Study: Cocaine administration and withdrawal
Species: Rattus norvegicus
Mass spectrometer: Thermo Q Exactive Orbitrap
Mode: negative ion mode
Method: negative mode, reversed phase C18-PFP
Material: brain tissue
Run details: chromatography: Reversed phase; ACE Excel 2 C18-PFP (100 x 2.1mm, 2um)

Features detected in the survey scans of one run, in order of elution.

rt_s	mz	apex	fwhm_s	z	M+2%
33	304.1	4.9e4	2	-	-
35	147.0	1.1e6	2	1	1
35	259.0	2.2e5	2	1	6
35	356.9	2.0e5	2	1	-
35	129.0	1.6e5	2	1	29
35	133.0	1.5e5	2	1	-
35	454.7	1.1e5	2	1	-
35	430.9	1.0e5	3	-	-
35	96.9	9.2e5	2	-	-
35	171.0	7.6e5	3	1	-
35	268.9	6.8e5	2	1	3
35	292.9	5.7e5	2	-	-
35	366.8	5.1e5	2	-	-
35	117.0	3.7e5	2	1	1
35	390.7	2.1e5	2	-	-
35	343.0	1.8e5	2	-	-
35	145.0	1.6e5	2	-	-
35	440.7	1.3e5	2	-	-
35	398.0	1.0e5	2	-	-
35	464.7	9.4e4	2	1	8
35	115.0	6.7e4	2	-	-
35	101.1	6.5e4	3	-	-
35	87.0	6.0e4	2	-	-
35	472.0	5.2e4	2	1	-
35	528.7	5.2e4	2	-	-
35	387.0	4.5e4	3	-	-
35	176.9	4.4e4	2	-	-
35	103.1	4.1e4	3	-	-
36	300.1	1.6e5	3	-	-
36	188.0	9.1e4	2	-	-
36	174.1	9.1e4	3	-	-
36	161.1	6.3e4	2	-	-
36	605.7	4.7e4	2	-	-
36	175.0	4.7e4	2	-	-
36	703.6	4.2e4	2	-	-
36	238.0	1.8e5	2	1	-
36	573.8	6.4e4	2	1	-
36	280.0	6.1e4	3	-	-
36	505.0	4.3e4	2	-	-
36	714.7	4.3e4	3	-	-
